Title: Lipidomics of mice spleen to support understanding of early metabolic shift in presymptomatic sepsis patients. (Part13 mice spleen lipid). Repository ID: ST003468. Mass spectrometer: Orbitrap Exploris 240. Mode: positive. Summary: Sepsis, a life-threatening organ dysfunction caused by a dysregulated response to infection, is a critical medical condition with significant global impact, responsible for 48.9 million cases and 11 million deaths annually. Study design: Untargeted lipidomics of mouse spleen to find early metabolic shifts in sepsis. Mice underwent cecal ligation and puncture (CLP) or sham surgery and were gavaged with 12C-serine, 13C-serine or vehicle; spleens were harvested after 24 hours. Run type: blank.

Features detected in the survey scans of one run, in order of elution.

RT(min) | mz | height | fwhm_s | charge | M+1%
19.37 | 652.412 | 4.6e4 | 7 | - | -
19.38 | 631.393 | 6.3e4 | 14 | - | -
19.38 | 628.464 | 6.2e4 | 74 | - | -
19.38 | 491.309 | 6.1e4 | 21 | - | -
19.38 | 875.318 | 6.1e4 | 14 | - | -
19.38 | 755.221 | 5.9e4 | 16 | - | -
19.38 | 568.348 | 5.8e4 | 92 | - | -
19.38 | 569.434 | 5.4e4 | 7 | - | -
19.38 | 756.558 | 5.3e4 | 9 | - | -
19.38 | 430.389 | 5.2e4 | 12 | - | -
19.38 | 666.687 | 5.0e4 | 16 | - | -
19.38 | 1049.802 | 4.8e4 | 7 | - | -
19.39 | 658.511 | 1.3e5 | 282 | - | -
19.39 | 895.334 | 7.5e4 | 19 | - | -
19.39 | 604.790 | 6.9e4 | 98 | - | -
19.39 | 673.495 | 6.3e4 | 9 | - | -
19.39 | 1043.773 | 6.2e4 | 9 | - | -
19.39 | 743.546 | 5.8e4 | 5 | - | -
19.39 | 983.717 | 5.7e4 | 8 | - | -
19.39 | 854.624 | 4.8e4 | 10 | - | -
19.40 | 745.547 | 1.1e5 | 7 | - | -
19.40 | 1041.634 | 6.5e4 | 68 | - | -
19.40 | 541.450 | 6.0e4 | 29 | - | -
19.40 | 387.215 | 5.6e4 | 12 | - | -
19.40 | 824.603 | 5.4e4 | 25 | - | -
19.40 | 571.429 | 4.7e4 | 3 | - | -
19.41 | 730.535 | 1.3e5 | 4 | - | -
19.41 | 864.634 | 5.8e4 | 12 | - | -
19.41 | 535.335 | 5.7e4 | 21 | - | -
19.41 | 834.614 | 5.6e4 | 9 | - | -
19.42 | 751.558 | 1.0e5 | 52 | - | -
19.42 | 830.608 | 9.4e4 | 12 | - | -
19.42 | 691.505 | 8.0e4 | 10 | - | -
19.42 | 813.594 | 6.1e4 | 5 | - | -
19.42 | 852.627 | 6.0e4 | 7 | - | -
19.42 | 682.513 | 6.0e4 | 10 | - | -
19.42 | 300.202 | 5.9e4 | 61 | - | -
19.42 | 865.529 | 5.5e4 | 44 | - | -
19.43 | 965.714 | 8.8e4 | 8 | - | -
19.43 | 661.495 | 7.5e4 | 107 | - | -
19.43 | 712.523 | 5.3e4 | 5 | - | -
19.45 | 571.461 | 7.8e4 | 246 | - | -
19.45 | 710.522 | 6.8e4 | 5 | - | -
19.45 | 816.098 | 6.8e4 | 10 | - | -
19.45 | 758.224 | 6.7e4 | 5 | - | -
19.45 | 972.390 | 6.2e4 | 7 | - | -
19.45 | 1130.336 | 5.8e4 | 15 | - | -
19.45 | 1021.701 | 5.7e4 | 8 | - | -
19.45 | 498.400 | 5.0e4 | 5 | - | -
19.46 | 607.458 | 8.8e4 | 56 | - | -
19.46 | 761.467 | 8.6e4 | 172 | - | -
19.46 | 623.804 | 8.0e4 | 12 | - | -
19.46 | 1101.314 | 7.6e4 | 78 | - | -
19.46 | 806.593 | 6.4e4 | 22 | - | -
19.46 | 794.080 | 6.4e4 | 5 | 2 | 75
19.46 | 488.396 | 5.1e4 | 12 | - | -
19.48 | 702.537 | 9.0e4 | 220 | - | -
19.48 | 775.565 | 7.7e4 | 18 | - | -
19.48 | 741.549 | 7.4e4 | 5 | - | -
19.48 | 876.320 | 4.7e4 | 7 | - | -
19.49 | 735.540 | 8.4e4 | 7 | - | -
19.49 | 769.564 | 8.1e4 | 9 | - | -
19.49 | 686.505 | 7.9e4 | 127 | - | -
19.49 | 425.364 | 6.0e4 | 20 | - | -
19.49 | 379.305 | 5.5e4 | 6 | - | -
19.49 | 342.191 | 5.5e4 | 14 | - | -
19.49 | 699.515 | 5.3e4 | 5 | - | -
19.49 | 586.417 | 5.2e4 | 4 | - | -
19.49 | 485.388 | 4.9e4 | 5 | - | -
19.50 | 327.008 | 8.8e4 | 196 | - | -
19.50 | 543.842 | 7.7e4 | 92 | - | -
19.50 | 952.703 | 7.4e4 | 14 | - | -
19.50 | 604.456 | 6.8e4 | 5 | - | -
19.50 | 981.597 | 6.7e4 | 30 | - | -
19.50 | 595.371 | 6.6e4 | 16 | - | -
19.50 | 745.456 | 5.7e4 | 10 | - | -
19.50 | 953.042 | 5.5e4 | 10 | 3 | 108
19.51 | 602.448 | 1.2e5 | 135 | - | -
19.51 | 762.561 | 9.5e4 | 43 | - | -
19.51 | 792.574 | 9.4e4 | 7 | - | -
19.51 | 666.001 | 8.9e4 | 139 | - | -
19.51 | 789.482 | 5.4e4 | 4 | - | -
19.51 | 369.429 | 4.8e4 | 11 | - | -
19.51 | 703.508 | 4.7e4 | 14 | - | -
19.52 | 695.022 | 1.1e5 | 30 | - | -
19.52 | 557.348 | 7.0e4 | 60 | - | -
19.52 | 205.086 | 6.0e4 | 33 | - | -
19.52 | 854.625 | 5.2e4 | 4 | - | -
19.53 | 551.345 | 6.4e4 | 26 | - | -
19.53 | 718.530 | 6.3e4 | 11 | - | -
19.53 | 837.619 | 6.1e4 | 6 | - | -
19.54 | 818.274 | 7.3e4 | 11 | - | -
19.54 | 834.615 | 6.3e4 | 8 | - | -
19.54 | 573.359 | 5.3e4 | 9 | - | -
19.54 | 723.582 | 5.1e4 | 21 | - | -
19.55 | 763.068 | 6.7e4 | 4 | - | -
19.55 | 549.918 | 5.1e4 | 24 | - | -
19.55 | 298.347 | 4.9e4 | 21 | - | -
19.56 | 738.042 | 9.8e4 | 7 | - | -
19.56 | 508.457 | 5.8e4 | 24 | - | -
19.56 | 769.563 | 5.7e4 | 14 | 3 | 107
19.56 | 775.065 | 5.6e4 | 13 | - | -
19.57 | 779.248 | 1.0e5 | 30 | 3 | 76
19.57 | 972.721 | 6.6e4 | 9 | - | -
19.57 | 780.572 | 5.9e4 | 10 | - | -
19.57 | 1068.647 | 5.1e4 | 6 | - | -
19.57 | 745.879 | 5.0e4 | 5 | - | -
19.57 | 710.519 | 4.9e4 | 5 | - | -
19.58 | 817.276 | 9.9e4 | 14 | - | -
19.58 | 879.645 | 8.9e4 | 5 | - | -
19.58 | 978.762 | 7.7e4 | 176 | - | -
19.58 | 232.092 | 5.3e4 | 30 | - | -
19.58 | 614.449 | 5.1e4 | 9 | - | -
19.58 | 786.701 | 4.7e4 | 8 | - | -
19.60 | 832.607 | 1.1e5 | 16 | - | -
19.60 | 1013.749 | 7.9e4 | 131 | 2 | 120
19.60 | 909.555 | 6.4e4 | 39 | - | -
19.60 | 695.522 | 6.3e4 | 10 | - | -
19.60 | 496.384 | 4.9e4 | 9 | - | -
19.60 | 922.682 | 4.6e4 | 5 | - | -
19.61 | 849.630 | 6.4e4 | 5 | - | -
19.61 | 333.300 | 5.6e4 | 14 | - | -
19.61 | 920.558 | 5.6e4 | 35 | - | -
19.62 | 565.855 | 7.1e4 | 52 | - | -
19.62 | 821.502 | 5.5e4 | 28 | - | -
19.63 | 798.595 | 9.4e4 | 23 | - | -
19.63 | 654.332 | 9.0e4 | 275 | - | -
19.63 | 659.480 | 7.2e4 | 42 | - | -
19.63 | 895.333 | 6.7e4 | 5 | - | -
19.63 | 513.322 | 6.3e4 | 37 | - | -
19.63 | 675.508 | 5.5e4 | 6 | - | -
19.63 | 607.960 | 5.5e4 | 14 | - | -
19.63 | 427.267 | 5.4e4 | 93 | - | -
19.63 | 237.083 | 4.9e4 | 5 | - | -
19.63 | 833.509 | 4.9e4 | 7 | - | -
19.63 | 573.441 | 4.7e4 | 16 | - | -
19.64 | 955.707 | 1.1e5 | 90 | - | -
19.64 | 777.573 | 1.0e5 | 4 | - | -
19.64 | 818.592 | 8.3e4 | 20 | - | -
19.64 | 682.513 | 7.5e4 | 8 | - | -
19.64 | 656.494 | 7.1e4 | 18 | - | -
19.64 | 764.894 | 6.9e4 | 8 | - | -
19.64 | 257.197 | 6.8e4 | 94 | - | -
19.64 | 380.337 | 6.1e4 | 82 | - | -
19.64 | 726.533 | 5.8e4 | 10 | - | -
19.64 | 631.894 | 5.5e4 | 3 | - | -
19.64 | 520.436 | 5.0e4 | 15 | - | -
19.65 | 758.222 | 1.0e5 | 8 | - | -
19.65 | 894.663 | 8.4e4 | 59 | - | -
19.65 | 821.603 | 6.4e4 | 14 | - | -
19.65 | 1101.815 | 6.1e4 | 12 | - | -
19.65 | 586.417 | 5.8e4 | 5 | - | -
19.66 | 673.494 | 7.7e4 | 16 | - | -
19.67 | 753.563 | 8.9e4 | 58 | - | -
19.67 | 898.667 | 7.8e4 | 43 | - | -
19.67 | 825.603 | 7.1e4 | 5 | - | -
19.67 | 363.310 | 6.3e4 | 69 | - | -
19.67 | 757.648 | 6.3e4 | 17 | - | -
19.67 | 573.359 | 5.6e4 | 7 | - | -
19.67 | 469.296 | 5.4e4 | 9 | - | -
19.68 | 837.620 | 6.5e4 | 11 | - | -
19.68 | 529.414 | 5.2e4 | 21 | - | -
19.69 | 718.528 | 1.0e5 | 7 | 1 | 74
19.69 | 749.548 | 8.3e4 | 70 | - | -
19.69 | 477.302 | 6.5e4 | 17 | - | -
19.69 | 789.482 | 5.3e4 | 11 | - | -
19.69 | 1068.647 | 5.1e4 | 11 | - | -
19.69 | 513.843 | 4.8e4 | 7 | - | -
19.69 | 205.086 | 4.7e4 | 8 | - | -
19.71 | 578.939 | 6.9e4 | 9 | - | -
19.71 | 876.638 | 6.5e4 | 7 | - | -
19.71 | 765.061 | 5.5e4 | 10 | - | -
19.71 | 972.719 | 5.3e4 | 5 | - | -
19.72 | 819.595 | 6.6e4 | 8 | - | -
19.72 | 777.237 | 6.2e4 | 5 | - | -
19.72 | 1080.790 | 4.8e4 | 9 | - | -
19.73 | 557.445 | 6.8e4 | 276 | - | -
19.73 | 601.472 | 6.0e4 | 26 | - | -
19.73 | 813.592 | 5.9e4 | 5 | - | -
19.73 | 665.461 | 5.8e4 | 7 | - | -
19.73 | 1159.855 | 5.2e4 | 5 | - | -
19.73 | 342.192 | 5.0e4 | 9 | - | -
19.73 | 673.414 | 4.7e4 | 12 | - | -
19.73 | 693.510 | 4.6e4 | 6 | - | -
19.74 | 847.618 | 8.2e4 | 16 | - | -
19.74 | 878.644 | 6.2e4 | 3 | - | -
19.74 | 356.909 | 6.0e4 | 22 | - | -
19.74 | 731.036 | 5.9e4 | 11 | - | -
19.74 | 895.333 | 5.9e4 | 6 | - | -
19.74 | 788.681 | 5.7e4 | 15 | - | -
19.74 | 953.041 | 5.5e4 | 7 | - | -
19.75 | 491.309 | 6.3e4 | 13 | - | -
19.75 | 734.529 | 5.9e4 | 22 | - | -
19.75 | 251.185 | 5.8e4 | 5 | - | -
19.75 | 981.598 | 5.6e4 | 3 | - | -
19.76 | 796.583 | 6.9e4 | 13 | - | -
19.76 | 991.735 | 6.9e4 | 9 | - | -
19.76 | 571.429 | 6.6e4 | 14 | - | -
19.76 | 911.660 | 6.1e4 | 5 | - | -
19.76 | 488.396 | 4.8e4 | 7 | - | -
